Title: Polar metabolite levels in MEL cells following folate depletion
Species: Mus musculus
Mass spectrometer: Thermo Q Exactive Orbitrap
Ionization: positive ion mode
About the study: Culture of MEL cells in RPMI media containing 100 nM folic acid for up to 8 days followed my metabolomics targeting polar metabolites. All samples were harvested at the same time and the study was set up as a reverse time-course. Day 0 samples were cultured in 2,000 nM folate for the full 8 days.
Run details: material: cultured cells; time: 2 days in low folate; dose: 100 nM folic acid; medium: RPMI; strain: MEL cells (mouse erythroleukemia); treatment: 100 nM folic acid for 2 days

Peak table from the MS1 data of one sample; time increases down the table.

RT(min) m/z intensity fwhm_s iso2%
1.67 826.593 4.5e5 7 -
1.67 78.391 4.5e5 6 -
1.67 89.953 4.2e5 4 -
1.67 797.587 3.8e5 14 -
1.67 749.582 3.1e5 7 -
1.67 87.622 2.9e5 7 -
1.67 78.615 2.8e5 11 -
1.67 88.288 2.6e5 9 -
1.67 539.163 2.2e5 4 -
1.67 703.542 2.1e5 11 -
1.67 297.058 2.0e5 4 -
1.67 413.266 1.5e5 9 -
1.70 82.951 5.3e5 14 -
1.70 804.609 5.1e5 10 -
1.70 700.490 5.0e5 7 -
1.70 650.474 4.9e5 16 -
1.70 726.505 4.6e5 14 -
1.70 79.952 4.5e5 13 -
1.70 689.558 4.5e5 16 -
1.70 406.352 4.3e5 14 -
1.70 81.617 3.5e5 9 -
1.70 801.582 3.5e5 9 -
1.70 92.732 3.1e5 9 -
1.70 85.957 2.8e5 13 -
1.70 485.287 2.5e5 4 -
1.70 468.388 2.1e5 4 -
1.70 371.100 2.1e5 4 -
1.70 465.434 2.0e5 17 -
1.70 364.342 1.8e5 4 -
1.70 317.305 1.4e5 4 -
1.70 378.322 1.4e5 4 -
1.70 345.184 1.3e5 4 -
1.70 445.331 1.3e5 4 -
1.70 512.415 1.3e5 10 -
1.70 439.381 1.3e5 4 -
1.72 82.731 7.9e5 9 -
1.72 721.589 7.4e5 26 -
1.72 676.454 7.4e5 11 -
1.72 726.541 6.1e5 21 -
1.72 691.509 4.7e5 14 -
1.72 753.523 4.5e5 10 -
1.72 749.552 4.4e5 10 -
1.72 803.597 4.2e5 7 -
1.72 417.357 3.8e5 9 -
1.72 419.373 2.9e5 9 -
1.72 79.837 2.4e5 13 -
1.72 811.532 2.3e5 9 -
1.72 346.258 2.0e5 4 -
1.72 452.394 1.9e5 14 -
1.72 502.373 1.9e5 9 -
1.72 444.330 1.8e5 4 -
1.72 546.399 1.7e5 9 -
1.72 362.362 1.5e5 4 -
1.72 454.372 1.3e5 4 -
1.72 334.331 1.2e5 7 -
1.72 510.436 1.1e5 4 -
1.75 812.670 6.4e5 26 -
1.75 703.510 6.3e5 14 -
1.75 675.542 5.0e5 20 -
1.75 335.010 4.7e5 7 -
1.75 816.639 4.6e5 23 -
1.75 391.073 4.4e5 6 -
1.75 82.843 3.7e5 10 -
1.75 729.590 3.6e5 10 -
1.75 625.518 3.5e5 10 -
1.75 753.559 3.5e5 20 -
1.75 840.643 3.2e5 10 -
1.75 488.358 2.9e5 21 -
1.75 437.312 2.8e5 11 -
1.75 664.491 2.5e5 6 -
1.75 331.001 2.5e5 9 -
1.75 352.320 2.3e5 7 -
1.75 472.339 2.1e5 4 -
1.75 482.405 2.1e5 33 -
1.75 344.316 1.8e5 4 -
1.75 401.255 1.5e5 7 -
1.75 274.256 1.2e5 4 -
1.75 422.384 3.0e5 20 -
1.75 394.352 2.8e5 17 -
1.75 414.320 1.7e5 9 -
1.75 432.368 7.3e4 13 -
1.77 464.431 6.3e5 18 -
1.77 664.527 5.5e5 20 -
1.77 83.067 5.3e5 6 -
1.77 721.555 5.1e5 19 -
1.77 550.351 4.0e5 17 -
1.77 636.458 3.8e5 10 -
1.77 627.533 2.8e5 13 -
1.77 313.143 2.7e5 4 -
1.77 413.323 2.1e5 14 -
1.77 336.325 1.9e5 7 -
1.77 458.347 1.9e5 9 -
1.77 370.294 1.8e5 9 -
1.77 378.321 1.8e5 4 -
1.77 345.184 1.7e5 4 -
1.77 387.192 1.6e5 4 -
1.77 418.361 1.6e5 4 -
1.77 462.396 1.5e5 4 -
1.77 370.354 1.5e5 4 -
1.77 259.238 1.3e5 6 -
